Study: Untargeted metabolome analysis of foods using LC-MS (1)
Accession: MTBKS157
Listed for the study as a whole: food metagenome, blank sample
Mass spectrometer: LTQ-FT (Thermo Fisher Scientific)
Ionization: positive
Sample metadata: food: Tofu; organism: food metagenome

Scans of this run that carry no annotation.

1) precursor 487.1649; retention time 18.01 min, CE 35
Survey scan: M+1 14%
#peak_mz | Abund
145.0102 | 3
162.8431 | 17
271.3192 | 3
306.8397 | 4
324.9484 | 100
345.1554 | 2
387.3522 | 2
396.9016 | 17
427.4129 | 7
469.1003 | 4

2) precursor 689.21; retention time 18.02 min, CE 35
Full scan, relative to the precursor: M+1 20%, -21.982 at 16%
#peak_mz | Abund
509.2909 | 1
527.3007 | 100
589.7961 | 2

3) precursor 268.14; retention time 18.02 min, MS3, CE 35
#peak_mz | Abund
212.0719 | 100
252.1722 | 8

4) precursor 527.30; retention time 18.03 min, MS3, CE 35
#peak_mz | Abund
275.6533 | 3
293.0431 | 2
305.2785 | 5
347.2042 | 7
365.1920 | 100
366.1970 | 3
407.3193 | 21
437.3030 | 27
467.2158 | 86
509.2523 | 13

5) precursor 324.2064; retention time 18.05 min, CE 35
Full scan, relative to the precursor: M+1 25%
#peak_mz | Abund
212.1110 | 3
268.1235 | 100

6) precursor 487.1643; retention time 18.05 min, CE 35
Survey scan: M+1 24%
#peak_mz | Abund
162.9433 | 17
282.7090 | 4
306.9233 | 6
324.9579 | 100
355.0586 | 9
411.4775 | 5

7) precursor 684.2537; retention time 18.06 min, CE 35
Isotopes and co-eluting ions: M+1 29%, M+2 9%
#peak_mz | Abund
325.2373 | 46
488.0627 | 53
505.9800 | 83
550.6302 | 100
599.2052 | 40
656.6452 | 58

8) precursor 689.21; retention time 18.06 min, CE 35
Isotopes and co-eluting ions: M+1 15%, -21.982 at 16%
#peak_mz | Abund
527.2393 | 100
546.9773 | 1
671.0231 | 1

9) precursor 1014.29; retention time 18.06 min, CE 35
#peak_mz | Abund
725.3788 | 48
978.0490 | 100

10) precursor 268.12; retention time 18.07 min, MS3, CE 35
#peak_mz | Abund
166.1432 | 1
212.0582 | 100
252.2026 | 11

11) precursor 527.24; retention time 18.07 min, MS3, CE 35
#peak_mz | Abund
245.2446 | 2
274.9368 | 2
305.1823 | 6
335.1606 | 2
347.1778 | 8
365.2341 | 100
407.2462 | 22
437.1527 | 24
467.2318 | 92
509.0998 | 7

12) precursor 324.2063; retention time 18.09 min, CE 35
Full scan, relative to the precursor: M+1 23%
#peak_mz | Abund
212.1523 | 2
268.2394 | 100

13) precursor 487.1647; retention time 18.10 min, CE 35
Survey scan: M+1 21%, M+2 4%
#peak_mz | Abund
162.9153 | 18
240.8000 | 10
325.0463 | 100
359.1251 | 7
367.2630 | 10
382.9342 | 5
389.2393 | 4
397.0247 | 7
401.8061 | 5
468.3288 | 4

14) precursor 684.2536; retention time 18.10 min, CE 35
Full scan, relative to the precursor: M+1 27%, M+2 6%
#peak_mz | Abund
322.9261 | 39
325.1274 | 56
326.0934 | 31
504.7450 | 33
505.9956 | 83
523.0582 | 14
565.0925 | 100
595.1396 | 64
649.3138 | 73
669.2672 | 22

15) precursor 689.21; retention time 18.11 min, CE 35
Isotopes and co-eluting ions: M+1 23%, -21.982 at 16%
#peak_mz | Abund
344.1249 | 2
365.2589 | 1
436.7275 | 4
509.3226 | 4
527.2148 | 100
528.0911 | 5

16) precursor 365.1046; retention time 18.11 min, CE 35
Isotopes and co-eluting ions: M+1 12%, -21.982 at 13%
#peak_mz | Abund
185.0109 | 70
203.0440 | 100
246.0998 | 5
274.9253 | 3
302.2308 | 2
329.2939 | 2

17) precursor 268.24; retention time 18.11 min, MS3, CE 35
#peak_mz | Abund
183.9685 | 2
212.0320 | 100
252.0540 | 3

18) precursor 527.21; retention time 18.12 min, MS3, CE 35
#peak_mz | Abund
275.2846 | 4
305.2078 | 3
347.1220 | 14
365.2581 | 96
407.2029 | 10
437.2294 | 23
467.2290 | 100
497.3128 | 4
509.2965 | 13

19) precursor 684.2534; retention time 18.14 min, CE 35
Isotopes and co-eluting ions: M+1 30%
#peak_mz | Abund
198.9149 | 34
324.8505 | 29
478.8427 | 100
488.3130 | 90
504.4885 | 40
505.2636 | 75
506.3207 | 72
521.0111 | 15
559.1685 | 69
656.4556 | 67

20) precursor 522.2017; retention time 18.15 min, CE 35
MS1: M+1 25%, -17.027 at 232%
#peak_mz | Abund
324.7869 | 22
341.8134 | 16
342.9026 | 100
393.2580 | 6
411.4694 | 3
487.3001 | 3
503.1829 | 3
504.1865 | 18
504.9324 | 53
505.9591 | 6

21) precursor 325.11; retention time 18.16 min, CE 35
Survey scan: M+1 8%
#peak_mz | Abund
162.8235 | 2
212.1718 | 3
213.0310 | 2
253.1925 | 1
268.1409 | 100
269.2360 | 66
306.7786 | 2

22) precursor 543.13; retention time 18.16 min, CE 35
#peak_mz | Abund
140.1399 | 7
277.1567 | 10
307.0060 | 4
363.3912 | 4
381.1445 | 100
396.9290 | 12
413.1203 | 10
462.0850 | 11
502.1288 | 6
526.3733 | 5

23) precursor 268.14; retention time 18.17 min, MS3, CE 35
#peak_mz | Abund
212.0352 | 100
252.1774 | 8

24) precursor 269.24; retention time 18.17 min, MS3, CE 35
#peak_mz | Abund
212.1083 | 46
213.0745 | 100
252.2967 | 1
253.2328 | 11

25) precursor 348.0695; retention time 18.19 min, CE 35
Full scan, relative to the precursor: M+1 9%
#peak_mz | Abund
118.9899 | 7
136.0052 | 100
215.0072 | 2
219.2583 | 9
329.9851 | 2

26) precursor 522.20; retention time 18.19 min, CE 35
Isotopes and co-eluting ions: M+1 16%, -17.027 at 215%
#peak_mz | Abund
242.9256 | 7
324.7334 | 52
342.7728 | 100
458.8405 | 12
486.8140 | 11
504.6804 | 71

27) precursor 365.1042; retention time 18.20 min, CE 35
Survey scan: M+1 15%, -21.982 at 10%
#peak_mz | Abund
185.0572 | 55
203.0793 | 100
248.7836 | 4
302.2201 | 3
304.8693 | 4

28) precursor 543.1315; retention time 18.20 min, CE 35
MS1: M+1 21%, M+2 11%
#peak_mz | Abund
291.1180 | 4
336.8363 | 2
363.0337 | 2
381.1328 | 100
397.0970 | 3
445.2944 | 7
462.2399 | 3
496.8135 | 3
505.1348 | 8

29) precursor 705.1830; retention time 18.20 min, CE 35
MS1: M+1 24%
#peak_mz | Abund
526.2232 | 2
543.1978 | 100
544.2454 | 24
545.2852 | 2
578.7516 | 1

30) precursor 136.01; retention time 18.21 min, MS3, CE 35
#peak_mz | Abund
65.8986 | 100

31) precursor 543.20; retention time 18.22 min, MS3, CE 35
#peak_mz | Abund
381.1005 | 100
396.6148 | 66

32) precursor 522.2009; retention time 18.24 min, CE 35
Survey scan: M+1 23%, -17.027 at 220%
#peak_mz | Abund
271.3060 | 24
324.9943 | 19
330.3962 | 8
343.0667 | 100
430.2724 | 27
463.0742 | 31
486.1215 | 52
486.7908 | 20
503.9896 | 58
505.2542 | 43

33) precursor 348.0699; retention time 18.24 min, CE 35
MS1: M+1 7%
#peak_mz | Abund
118.9962 | 3
135.9488 | 100
266.0576 | 2
266.9713 | 2
303.1209 | 1
303.8112 | 1
320.1794 | 2
330.2809 | 2

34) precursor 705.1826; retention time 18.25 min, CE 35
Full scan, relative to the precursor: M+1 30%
#peak_mz | Abund
419.2103 | 2
543.1837 | 100
544.2205 | 24
595.4260 | 2

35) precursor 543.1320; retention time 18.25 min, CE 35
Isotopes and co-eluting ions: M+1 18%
#peak_mz | Abund
372.1688 | 5
381.0777 | 100
381.7588 | 5
392.2357 | 5
429.0814 | 4
431.1561 | 6
432.8134 | 8
451.3046 | 6
506.7003 | 4
524.8301 | 5

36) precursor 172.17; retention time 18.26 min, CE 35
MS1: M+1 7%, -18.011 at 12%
#peak_mz | Abund
108.9154 | 6
112.0415 | 5
116.1315 | 10
130.0893 | 8
130.8872 | 100
144.0616 | 24
153.9775 | 82
163.0226 | 18

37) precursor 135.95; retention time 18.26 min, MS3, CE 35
#peak_mz | Abund
120.8667 | 100

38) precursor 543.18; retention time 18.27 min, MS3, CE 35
#peak_mz | Abund
324.1138 | 100

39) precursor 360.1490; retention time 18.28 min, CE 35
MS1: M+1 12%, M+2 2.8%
#peak_mz | Abund
162.9264 | 4
179.8529 | 4
258.9174 | 4
276.7780 | 6
288.9860 | 10
306.9346 | 13
324.2062 | 25
324.9575 | 100
342.2547 | 12
342.9706 | 76

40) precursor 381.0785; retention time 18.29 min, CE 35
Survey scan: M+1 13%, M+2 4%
#peak_mz | Abund
201.0498 | 95
218.9677 | 94
222.2651 | 15
234.9884 | 21
336.7409 | 23
340.1951 | 20
342.6670 | 11
352.6816 | 5
362.2286 | 10
363.0526 | 100

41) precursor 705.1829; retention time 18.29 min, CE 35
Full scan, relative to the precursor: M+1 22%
#peak_mz | Abund
525.2308 | 1
543.2689 | 100

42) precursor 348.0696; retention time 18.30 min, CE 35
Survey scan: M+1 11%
#peak_mz | Abund
119.0728 | 1
136.0099 | 100
201.0996 | 2
275.0618 | 2
288.1740 | 1
303.1339 | 2
304.0444 | 2
330.0995 | 5
331.0706 | 4
339.1429 | 3

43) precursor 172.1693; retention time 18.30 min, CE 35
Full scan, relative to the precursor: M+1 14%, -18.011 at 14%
#peak_mz | Abund
83.0008 | 14
110.0459 | 25
112.8907 | 27
131.0765 | 100
153.0015 | 23
154.8738 | 30

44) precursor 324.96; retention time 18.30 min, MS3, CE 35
#peak_mz | Abund
126.9063 | 70
144.7291 | 62
163.0482 | 74
258.8340 | 97
270.9607 | 70
289.0305 | 100

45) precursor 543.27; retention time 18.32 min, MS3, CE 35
#peak_mz | Abund
452.9198 | 100

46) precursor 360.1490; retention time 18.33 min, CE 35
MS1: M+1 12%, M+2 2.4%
#peak_mz | Abund
181.2077 | 3
238.9879 | 4
289.0409 | 4
306.8773 | 5
324.2411 | 28
325.0489 | 50
341.4016 | 4
342.3915 | 32
343.0188 | 100

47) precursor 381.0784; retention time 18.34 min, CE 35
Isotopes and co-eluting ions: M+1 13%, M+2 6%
#peak_mz | Abund
201.0807 | 100
219.1992 | 22
335.3343 | 9

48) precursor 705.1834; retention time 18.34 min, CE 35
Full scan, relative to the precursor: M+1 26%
#peak_mz | Abund
319.8983 | 1
543.1976 | 100
543.9517 | 2

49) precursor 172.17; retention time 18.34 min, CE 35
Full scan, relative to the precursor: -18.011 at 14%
#peak_mz | Abund
71.1025 | 13
88.9914 | 4
110.0247 | 4
125.8470 | 19
130.9030 | 100
143.8625 | 7
148.8776 | 10
153.8952 | 23
155.1589 | 7

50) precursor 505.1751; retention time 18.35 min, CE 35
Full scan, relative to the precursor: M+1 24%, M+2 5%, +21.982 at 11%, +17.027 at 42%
#peak_mz | Abund
163.0641 | 24
227.9138 | 32
326.0500 | 14
344.0935 | 26
377.4387 | 19
388.0772 | 12
411.8846 | 11
416.6945 | 21
440.0019 | 100
470.0735 | 30

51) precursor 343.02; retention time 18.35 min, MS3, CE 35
#peak_mz | Abund
169.4291 | 95
324.9543 | 100
339.5390 | 95

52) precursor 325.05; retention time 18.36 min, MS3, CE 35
#peak_mz | Abund
127.0421 | 51
144.6591 | 100
162.7759 | 67

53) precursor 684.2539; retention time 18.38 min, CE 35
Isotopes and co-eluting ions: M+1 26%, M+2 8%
#peak_mz | Abund
281.1603 | 4
324.9498 | 28
340.9825 | 11
342.8654 | 8
486.4794 | 16
487.1280 | 74
504.7958 | 100
667.0490 | 8

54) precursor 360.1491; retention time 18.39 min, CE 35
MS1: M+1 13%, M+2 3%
#peak_mz | Abund
162.8337 | 5
180.0014 | 7
198.0704 | 3
255.9948 | 3
288.7765 | 17
307.0464 | 5
324.0671 | 14
324.9313 | 100
342.3434 | 24
343.0108 | 71

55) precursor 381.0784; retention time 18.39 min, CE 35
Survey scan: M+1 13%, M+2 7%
#peak_mz | Abund
185.1839 | 16
201.0024 | 100
218.9075 | 90
251.3091 | 19
303.7618 | 20
308.6919 | 36
337.0967 | 27
363.3486 | 12
374.0945 | 14
375.0605 | 13

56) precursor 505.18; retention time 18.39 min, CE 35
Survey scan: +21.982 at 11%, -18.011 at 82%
#peak_mz | Abund
144.8969 | 13
323.3342 | 31
324.8760 | 100
335.9795 | 14
343.0795 | 89
406.3692 | 23
425.2280 | 10
450.8086 | 28
467.3602 | 8
487.2502 | 51

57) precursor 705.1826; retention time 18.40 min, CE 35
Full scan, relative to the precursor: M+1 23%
#peak_mz | Abund
543.2803 | 100

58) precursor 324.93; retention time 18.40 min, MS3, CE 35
#peak_mz | Abund
144.5827 | 100
163.0394 | 82
185.0377 | 11
288.6673 | 39

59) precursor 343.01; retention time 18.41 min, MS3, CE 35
#peak_mz | Abund
162.6253 | 32
280.1614 | 42
306.4203 | 100

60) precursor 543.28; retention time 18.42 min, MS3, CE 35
#peak_mz | Abund
295.8937 | 100

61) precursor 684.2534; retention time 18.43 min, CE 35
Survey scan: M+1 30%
#peak_mz | Abund
324.9632 | 33
342.9235 | 15
462.0519 | 11
487.3220 | 52
492.9641 | 13
502.8100 | 9
504.2582 | 66
504.9314 | 100
639.8463 | 16
667.5169 | 10

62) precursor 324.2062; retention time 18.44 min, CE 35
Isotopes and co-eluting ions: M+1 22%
#peak_mz | Abund
212.0453 | 2
268.1989 | 100

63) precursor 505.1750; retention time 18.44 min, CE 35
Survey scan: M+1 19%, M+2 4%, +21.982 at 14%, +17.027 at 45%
#peak_mz | Abund
358.1222 | 19
370.1124 | 21
376.1487 | 9
433.2576 | 40
441.2354 | 13
486.8880 | 100

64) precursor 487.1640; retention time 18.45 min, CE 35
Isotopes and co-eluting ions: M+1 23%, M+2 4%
#peak_mz | Abund
162.7136 | 16
289.0108 | 11
324.9364 | 100

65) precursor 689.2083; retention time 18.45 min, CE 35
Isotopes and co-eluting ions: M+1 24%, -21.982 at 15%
#peak_mz | Abund
509.2097 | 2
527.2653 | 100

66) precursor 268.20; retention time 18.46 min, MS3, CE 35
#peak_mz | Abund
212.0557 | 100
252.1736 | 8

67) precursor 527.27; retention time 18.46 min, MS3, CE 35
#peak_mz | Abund
245.2685 | 5
274.9495 | 2
305.0532 | 11
347.1374 | 10
365.2950 | 100
366.1387 | 2
407.2046 | 11
437.1423 | 42
467.2781 | 86
509.1837 | 5

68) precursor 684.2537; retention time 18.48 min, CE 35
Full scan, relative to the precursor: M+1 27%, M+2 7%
#peak_mz | Abund
325.1992 | 6
486.9632 | 56
503.9213 | 10
504.9997 | 100
593.9019 | 3
607.9861 | 2
640.1005 | 8

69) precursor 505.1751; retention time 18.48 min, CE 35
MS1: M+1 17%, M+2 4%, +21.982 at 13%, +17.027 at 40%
#peak_mz | Abund
162.9559 | 2
180.8753 | 3
325.1031 | 70
354.1750 | 5
446.0892 | 6
459.1292 | 10
467.3942 | 10
469.2754 | 7
485.3753 | 4
486.9047 | 100

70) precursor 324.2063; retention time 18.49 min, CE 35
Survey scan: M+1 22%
#peak_mz | Abund
212.0693 | 3
268.1460 | 100

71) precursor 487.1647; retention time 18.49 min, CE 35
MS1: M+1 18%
#peak_mz | Abund
162.7949 | 38
271.2015 | 6
288.2020 | 7
306.7673 | 5
324.9404 | 100
440.9507 | 34
450.9735 | 24
457.2730 | 49

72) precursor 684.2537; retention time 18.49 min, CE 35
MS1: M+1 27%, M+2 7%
#peak_mz | Abund
325.3024 | 100
429.8253 | 72
505.6840 | 66
649.0660 | 72

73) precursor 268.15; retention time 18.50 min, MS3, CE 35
#peak_mz | Abund
184.0378 | 1
212.0471 | 100
252.1343 | 7

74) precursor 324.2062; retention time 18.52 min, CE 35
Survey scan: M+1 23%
#peak_mz | Abund
212.1864 | 2
268.1389 | 100

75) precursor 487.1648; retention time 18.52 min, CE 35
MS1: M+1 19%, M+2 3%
#peak_mz | Abund
162.8171 | 38
324.0237 | 6
324.9782 | 100
353.3023 | 3
397.1985 | 16
406.2024 | 17
451.2156 | 5
457.0949 | 5
469.5379 | 6
480.8915 | 7

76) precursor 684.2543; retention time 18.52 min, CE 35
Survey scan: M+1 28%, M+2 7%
#peak_mz | Abund
343.9982 | 38
415.7448 | 11
487.9956 | 47
492.9151 | 94
505.0993 | 100
587.2913 | 35
604.1508 | 50
666.9033 | 24

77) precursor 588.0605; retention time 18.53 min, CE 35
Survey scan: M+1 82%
#peak_mz | Abund
240.0687 | 3
363.7515 | 7
364.4490 | 3
366.0162 | 7
382.0286 | 27
389.1752 | 23
407.8447 | 17
426.0933 | 38
541.9113 | 8
544.1146 | 100

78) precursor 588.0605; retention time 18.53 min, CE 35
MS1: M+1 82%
#peak_mz | Abund
276.9339 | 9
306.9865 | 36
367.0469 | 16
391.0931 | 14
396.9476 | 37
409.1601 | 65
427.1591 | 100
499.0275 | 9
545.4099 | 15
571.1096 | 16

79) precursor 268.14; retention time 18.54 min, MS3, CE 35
#peak_mz | Abund
212.0353 | 100
252.1370 | 6

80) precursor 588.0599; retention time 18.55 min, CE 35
#peak_mz | Abund
382.1312 | 29
395.0399 | 8
396.0723 | 4
398.0836 | 7
407.9207 | 2
425.1108 | 24
425.8680 | 30
453.3650 | 5
544.1931 | 100
545.8489 | 8

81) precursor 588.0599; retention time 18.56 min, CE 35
#peak_mz | Abund
306.9667 | 9
336.8093 | 9
367.0182 | 24
391.2053 | 8
396.9798 | 30
409.1050 | 59
427.0778 | 100
544.5403 | 10
545.2010 | 10
571.0183 | 6

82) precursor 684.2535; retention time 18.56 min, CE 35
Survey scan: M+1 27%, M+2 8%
#peak_mz | Abund
403.3809 | 30
487.8705 | 16
492.8273 | 100
494.1185 | 30
552.9501 | 10
605.0077 | 27
635.4143 | 23
639.5727 | 17
640.9326 | 65
666.8974 | 26

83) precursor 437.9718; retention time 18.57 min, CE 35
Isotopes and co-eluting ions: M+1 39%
#peak_mz | Abund
391.8063 | 4
393.9685 | 100

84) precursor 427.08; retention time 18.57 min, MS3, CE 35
#peak_mz | Abund
306.9429 | 54
319.0514 | 19
337.0571 | 19
366.8855 | 100
383.0085 | 2
391.1771 | 2
409.0590 | 60

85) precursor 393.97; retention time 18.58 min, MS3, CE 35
#peak_mz | Abund
201.9190 | 49
213.9505 | 4
231.7052 | 4
259.8717 | 5
285.9451 | 16
303.8886 | 88
330.0186 | 58
331.9006 | 12
347.9959 | 100
376.0128 | 9

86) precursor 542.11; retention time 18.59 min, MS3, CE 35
#peak_mz | Abund
232.0851 | 14
410.1592 | 5
428.1025 | 11
524.1942 | 100

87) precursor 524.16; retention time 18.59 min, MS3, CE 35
#peak_mz | Abund
232.1610 | 41
348.3231 | 23
410.2393 | 34
428.1429 | 100
444.2869 | 46

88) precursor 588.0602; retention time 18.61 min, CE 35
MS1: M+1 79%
#peak_mz | Abund
306.2123 | 2
321.3522 | 2
382.0338 | 21
407.1342 | 2
408.1509 | 6
425.2817 | 7
426.0148 | 32
527.2863 | 2
543.9892 | 100
569.8123 | 2

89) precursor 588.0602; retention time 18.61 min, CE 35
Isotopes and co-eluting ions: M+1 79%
#peak_mz | Abund
276.8969 | 8
306.9453 | 20
336.9262 | 15
366.9590 | 17
391.1239 | 18
396.9930 | 23
409.1011 | 56
427.0659 | 100
545.1270 | 12
571.0726 | 20

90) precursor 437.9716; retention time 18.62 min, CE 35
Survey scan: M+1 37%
#peak_mz | Abund
392.1574 | 2
393.9838 | 100
420.0623 | 1

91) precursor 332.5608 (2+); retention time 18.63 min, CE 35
#peak_mz | Abund
122.8941 | 19
123.9582 | 1
169.9662 | 1
232.2091 | 2
314.9502 | 2
371.1570 | 1
524.1182 | 39
528.7836 | 1
542.1448 | 100

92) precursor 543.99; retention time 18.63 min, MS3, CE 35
#peak_mz | Abund
234.0930 | 31
253.9845 | 6
275.8370 | 14
364.1296 | 71
382.1525 | 100
396.3082 | 10

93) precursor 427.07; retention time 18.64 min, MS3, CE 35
#peak_mz | Abund
261.1041 | 2
262.2645 | 1
306.9019 | 24
319.1808 | 16
336.9518 | 25
348.9145 | 3
361.0341 | 3
366.8948 | 100
390.7201 | 4
409.1704 | 26

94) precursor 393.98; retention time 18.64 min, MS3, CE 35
#peak_mz | Abund
201.8821 | 53
259.9479 | 7
285.9302 | 16
303.8826 | 62
313.9056 | 5
329.9937 | 45
332.0057 | 14
347.9692 | 100
357.9830 | 5
375.8365 | 12

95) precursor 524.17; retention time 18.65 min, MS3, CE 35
#peak_mz | Abund
232.0392 | 100
330.3242 | 3
348.2291 | 44
370.8739 | 12
410.3331 | 95
425.9722 | 11
428.1077 | 64
444.1685 | 87

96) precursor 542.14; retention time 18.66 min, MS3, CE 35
#peak_mz | Abund
186.8818 | 2
232.0713 | 4
253.3956 | 1
428.0517 | 9
444.1422 | 2
524.1177 | 100

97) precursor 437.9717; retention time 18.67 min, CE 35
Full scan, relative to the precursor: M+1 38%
#peak_mz | Abund
393.9698 | 100
419.0235 | 1

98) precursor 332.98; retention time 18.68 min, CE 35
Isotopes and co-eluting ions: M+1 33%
#peak_mz | Abund
122.9734 | 100
124.0398 | 12
152.1795 | 11
170.0530 | 26
200.9061 | 9
232.1805 | 13
291.9421 | 40
297.1506 | 11
314.3264 | 31
315.1229 | 17

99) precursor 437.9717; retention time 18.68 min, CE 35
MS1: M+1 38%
#peak_mz | Abund
304.9570 | 2
314.9854 | 2
332.9459 | 7
334.9481 | 2
348.8748 | 1
376.9385 | 5
393.9334 | 7
394.9943 | 43
403.0758 | 10
421.0113 | 100

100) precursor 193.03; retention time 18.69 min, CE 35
#peak_mz | Abund
146.7167 | 2
174.8953 | 100
176.0684 | 10

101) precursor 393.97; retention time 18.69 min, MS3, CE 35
#peak_mz | Abund
201.9931 | 53
219.8710 | 4
259.8918 | 9
286.0316 | 17
303.9054 | 54
314.0978 | 4
330.0266 | 50
331.9722 | 12
347.9745 | 100
375.9977 | 8

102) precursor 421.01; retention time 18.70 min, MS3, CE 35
#peak_mz | Abund
242.9193 | 24
244.9575 | 15
287.0593 | 26
304.9905 | 100
315.0046 | 19
332.9933 | 21
349.0908 | 11
358.9965 | 40
377.0675 | 19
402.9391 | 23

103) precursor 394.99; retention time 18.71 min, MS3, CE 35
#peak_mz | Abund
201.9660 | 42
203.0212 | 45
242.9565 | 18
286.7473 | 20
303.9656 | 15
304.9492 | 78
331.0682 | 93
332.9368 | 21
348.9885 | 100
377.0025 | 11

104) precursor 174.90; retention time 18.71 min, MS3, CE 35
#peak_mz | Abund
128.9772 | 21
146.9447 | 100
156.9586 | 72
157.9110 | 8

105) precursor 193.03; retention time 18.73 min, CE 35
#peak_mz | Abund
146.8855 | 4
174.8658 | 100
175.9640 | 2

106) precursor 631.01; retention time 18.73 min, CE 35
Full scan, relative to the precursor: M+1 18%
#peak_mz | Abund
341.2831 | 6
377.0458 | 4
439.0942 | 100
484.2986 | 2
542.8543 | 9
612.3511 | 11

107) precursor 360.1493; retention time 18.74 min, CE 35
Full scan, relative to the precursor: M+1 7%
#peak_mz | Abund
214.0974 | 8
253.8536 | 11
270.1705 | 100
288.7213 | 13
294.1608 | 25
324.2129 | 69
324.9005 | 69
326.8305 | 8
341.9732 | 24
342.9621 | 54

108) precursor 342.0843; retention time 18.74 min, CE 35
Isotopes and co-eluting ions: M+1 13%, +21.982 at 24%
#peak_mz | Abund
104.0393 | 5
111.1487 | 5
133.0546 | 9
149.9879 | 100
180.1545 | 6
213.1411 | 8
296.3143 | 7
306.1370 | 6
324.2082 | 40
325.0790 | 13

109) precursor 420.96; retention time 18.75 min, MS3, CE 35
#peak_mz | Abund
242.9020 | 25
244.9598 | 10
271.0221 | 13
286.9901 | 26
305.0308 | 100
315.0333 | 21
333.0497 | 24
359.0349 | 32
377.0413 | 21
402.9652 | 27

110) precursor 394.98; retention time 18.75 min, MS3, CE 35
#peak_mz | Abund
201.9137 | 33
202.9647 | 35
260.7095 | 8
286.9211 | 12
303.9019 | 14
304.8665 | 89
329.9353 | 10
331.0148 | 62
332.9567 | 16
348.9536 | 100

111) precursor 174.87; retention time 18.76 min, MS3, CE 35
#peak_mz | Abund
128.9422 | 29
146.8620 | 100
156.9514 | 66

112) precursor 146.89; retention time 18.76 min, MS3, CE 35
#peak_mz | Abund
70.9643 | 1
128.8834 | 100

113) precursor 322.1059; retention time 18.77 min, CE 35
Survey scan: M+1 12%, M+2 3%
#peak_mz | Abund
157.9708 | 3
175.0195 | 3
176.0483 | 10
193.0260 | 100
233.0458 | 4
304.1810 | 6

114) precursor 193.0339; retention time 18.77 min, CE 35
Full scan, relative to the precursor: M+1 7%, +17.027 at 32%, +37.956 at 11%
#peak_mz | Abund
146.9394 | 5
174.8144 | 100
175.9884 | 5

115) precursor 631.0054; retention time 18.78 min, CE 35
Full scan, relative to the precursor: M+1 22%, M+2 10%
#peak_mz | Abund
319.2930 | 1
373.2073 | 1
394.3744 | 1
408.7021 | 2
421.2811 | 3
426.9434 | 2
438.9445 | 100
441.3792 | 2
469.3179 | 1
614.4548 | 3

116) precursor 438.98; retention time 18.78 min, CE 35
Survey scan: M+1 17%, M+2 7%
#peak_mz | Abund
305.0320 | 3
309.1017 | 1
314.9880 | 2
333.0825 | 7
377.0020 | 5
394.0313 | 66
395.0324 | 24
402.9846 | 10
420.9529 | 100

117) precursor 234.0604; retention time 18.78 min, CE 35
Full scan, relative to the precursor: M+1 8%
#peak_mz | Abund
104.0160 | 3
120.0770 | 4
147.0986 | 5
171.0461 | 3
188.2128 | 19
190.0912 | 11
198.0377 | 69
215.9580 | 100
217.0631 | 24
224.9681 | 13

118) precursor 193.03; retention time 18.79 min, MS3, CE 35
#peak_mz | Abund
90.0319 | 1
157.9727 | 14
174.9761 | 20
175.9525 | 100
